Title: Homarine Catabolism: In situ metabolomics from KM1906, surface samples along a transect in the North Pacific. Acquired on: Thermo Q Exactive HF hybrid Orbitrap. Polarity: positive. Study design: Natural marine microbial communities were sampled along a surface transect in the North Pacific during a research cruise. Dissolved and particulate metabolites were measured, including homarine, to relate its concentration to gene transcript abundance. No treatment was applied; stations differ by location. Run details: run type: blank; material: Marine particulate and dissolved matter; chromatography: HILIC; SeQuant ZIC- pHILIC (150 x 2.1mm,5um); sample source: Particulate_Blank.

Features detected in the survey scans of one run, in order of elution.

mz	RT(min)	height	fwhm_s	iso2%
235.913	7.12	2.7e4	15	-
169.002	7.14	3.7e4	15	-
157.029	7.14	3.3e4	15	-
95.019	7.14	3.2e4	13	-
144.077	7.14	3.2e4	47	-
216.096	7.14	2.8e4	9	-
167.068	7.15	4.0e4	19	-
216.073	7.15	3.1e4	11	-
211.108	7.15	3.1e4	15	-
202.144	7.15	2.9e4	5	-
269.011	7.15	2.7e4	14	-
107.072	7.17	8.3e4	20	-
95.049	7.17	4.2e4	8	-
89.060	7.17	3.7e4	5	-
144.138	7.17	2.8e4	10	-
97.017	7.18	4.3e4	39	-
227.176	7.18	3.9e4	23	-
112.087	7.18	3.8e4	48	-
290.269	7.20	8.5e4	39	-
310.045	7.20	5.2e4	24	-
170.027	7.20	3.2e4	15	-
182.078	7.20	3.0e4	11	-
101.108	7.20	2.9e4	7	-
107.086	7.20	2.6e4	8	-
199.127	7.21	8.0e4	12	-
265.136	7.21	4.7e4	19	-
294.206	7.21	3.5e4	9	-
261.243	7.21	2.9e4	15	-
84.081	7.21	2.7e4	12	-
102.055	7.23	3.0e4	8	-
112.095	7.23	2.8e4	22	-
91.042	7.23	2.4e4	12	-
164.136	7.24	3.0e4	25	-
133.134	7.24	2.8e4	9	-
199.181	7.26	5.0e4	11	-
135.102	7.26	2.5e4	15	-
105.070	7.26	2.5e4	9	-
403.058	7.27	4.4e4	14	-
150.965	7.27	3.8e4	18	-
105.034	7.27	3.6e4	50	-
399.395	7.27	3.2e4	6	-
332.186	7.27	3.0e4	4	-
123.007	7.29	3.3e4	11	-
95.546	7.29	2.9e4	5	-
91.030	7.30	9.8e4	30	-
104.969	7.30	3.8e4	17	-
237.122	7.30	3.8e4	13	-
216.095	7.30	3.3e4	21	-
136.994	7.30	3.2e4	13	-
143.154	7.32	6.3e4	55	-
116.002	7.32	5.3e4	4	-
273.254	7.32	4.0e4	10	-
140.004	7.32	3.8e4	13	-
286.118	7.32	3.4e4	5	-
251.223	7.32	3.1e4	39	-
103.956	7.32	3.0e4	115	-
145.986	7.33	5.2e4	75	-
230.175	7.33	3.1e4	8	-
217.089	7.33	3.0e4	9	-
124.004	7.33	3.0e4	16	-
413.987	7.33	2.5e4	10	-
180.384	7.35	7.0e4	10	-
107.072	7.35	6.6e4	7	-
181.643	7.35	5.8e4	15	-
198.185	7.35	4.4e4	26	-
90.917	7.35	3.5e4	10	-
187.144	7.35	3.2e4	12	-
425.267	7.35	3.1e4	25	-
112.095	7.35	2.9e4	7	-
121.958	7.35	2.8e4	8	-
165.988	7.38	1.0e5	18	-
93.041	7.38	7.2e4	49	-
171.084	7.38	6.2e4	95	-
97.017	7.38	4.8e4	21	-
209.013	7.38	4.1e4	21	-
371.327	7.38	4.1e4	10	-
95.019	7.38	2.8e4	8	-
158.165	7.38	2.7e4	20	-
89.108	7.39	9.6e4	83	-
91.055	7.39	9.5e4	336	-
392.288	7.39	5.2e4	12	-
384.359	7.39	5.1e4	99	-
234.185	7.39	5.0e4	146	-
438.379	7.39	4.2e4	5	-
157.028	7.39	4.2e4	6	-
171.138	7.39	4.0e4	58	-
475.297	7.39	3.7e4	7	-
172.097	7.39	3.7e4	87	-
227.183	7.39	3.6e4	11	-
124.458	7.39	3.5e4	16	-
123.511	7.39	3.2e4	25	-
125.020	7.39	2.9e4	8	-
162.985	7.41	4.8e4	91	-
202.144	7.41	3.6e4	13	-
100.937	7.42	6.9e4	21	-
294.206	7.42	3.5e4	20	-
368.098	7.44	8.3e4	23	-
399.109	7.44	7.6e4	56	-
142.080	7.44	6.8e4	5	-
188.128	7.44	4.0e4	17	-
106.053	7.44	3.7e4	24	-
310.045	7.44	3.6e4	49	-
158.081	7.44	3.4e4	40	-
213.094	7.44	3.3e4	45	-
227.517	7.46	5.4e4	25	-
103.087	7.46	5.2e4	44	-
185.077	7.46	3.7e4	11	-
680.481	7.46	3.7e4	26	-
115.557	7.46	3.6e4	29	-
125.107	7.47	7.2e4	58	-
147.080	7.47	4.5e4	45	-
120.973	7.47	2.9e4	18	-
170.118	7.49	3.8e4	93	-
205.086	7.49	2.8e4	17	-
199.181	7.50	4.1e4	10	-
227.519	7.50	3.2e4	16	-
137.984	7.50	2.9e4	6	-
125.110	7.52	5.6e4	10	-
396.037	7.52	5.2e4	29	-
300.977	7.52	4.7e4	55	-
153.074	7.52	4.0e4	44	-
273.254	7.52	3.6e4	21	-
140.997	7.52	3.3e4	12	-
243.055	7.52	2.6e4	12	-
73.066	7.52	2.6e4	103	-
166.050	7.53	4.0e4	72	-
391.961	7.53	3.3e4	38	-
239.148	7.53	2.5e4	6	-
211.108	7.55	3.3e4	43	-
211.170	7.56	2.7e4	20	-
198.113	7.58	3.4e4	29	-
95.546	7.58	2.5e4	20	-
239.149	7.58	2.4e4	9	-
371.327	7.59	3.5e4	144	-
285.200	7.61	4.0e4	25	-
273.127	7.61	2.7e4	19	-
128.107	7.61	2.7e4	38	-
193.159	7.61	2.4e4	17	-
169.257	7.63	9.2e4	6	-
199.127	7.63	6.8e4	20	-
384.403	7.63	4.2e4	9	-
384.359	7.63	3.1e4	73	-
164.982	7.63	2.8e4	66	-
327.078	7.64	2.5e4	25	-
147.055	7.66	2.7e4	15	-
227.183	7.69	3.6e4	50	-
80.050	7.72	9.3e4	64	-
108.081	7.72	2.6e4	42	-
154.086	7.72	2.5e4	30	-
97.040	7.73	6.6e4	19	-
96.045	7.73	4.9e4	21	-
120.056	7.73	4.4e4	5	-
96.056	7.73	4.3e4	16	-
85.052	7.73	4.3e4	12	-
86.097	7.73	4.1e4	15	-
123.055	7.73	3.8e4	22	-
227.175	7.73	3.2e4	154	-
70.041	7.73	3.1e4	19	-
84.056	7.73	3.0e4	23	-
107.061	7.73	2.9e4	16	-
97.051	7.73	2.9e4	6	-
159.022	7.73	2.9e4	14	-
126.896	7.73	2.6e4	20	-
419.238	7.73	2.6e4	8	-
208.116	7.75	8.9e4	24	-
184.956	7.75	6.3e4	25	-
184.057	7.75	2.7e4	23	-
204.965	7.75	2.4e4	27	-
398.994	7.75	2.4e4	14	-
137.057	7.76	2.9e4	7	-
82.053	7.76	2.9e4	64	-
262.144	7.76	2.5e4	22	-
191.090	7.78	1.0e5	25	-
186.954	7.78	6.0e4	26	-
197.040	7.80	2.5e4	25	-
124.898	7.80	2.4e4	21	-
95.049	7.81	4.8e4	5	-
141.034	7.81	4.1e4	19	-
425.267	7.81	2.9e4	41	-
125.082	7.81	2.8e4	24	-
138.137	7.84	9.7e4	15	-
84.081	7.84	2.8e4	29	-
233.112	7.84	2.8e4	16	-
92.132	7.86	2.8e4	20	-
110.060	7.86	2.4e4	34	-
137.130	7.86	2.4e4	22	-
93.138	7.87	1.0e5	25	-
225.199	7.89	6.8e4	12	-
89.072	7.89	5.2e4	118	-
243.207	7.89	3.4e4	64	-
419.238	7.89	3.2e4	9	-
126.066	7.89	2.7e4	26	-
616.135	7.89	2.6e4	7	-
98.091	7.90	4.8e4	6	-
162.076	7.90	3.6e4	26	-
180.102	7.90	2.9e4	37	-
319.115	7.90	2.6e4	43	-
85.077	7.92	5.0e4	76	-
95.049	7.92	4.9e4	12	-
354.337	7.92	4.1e4	6	-
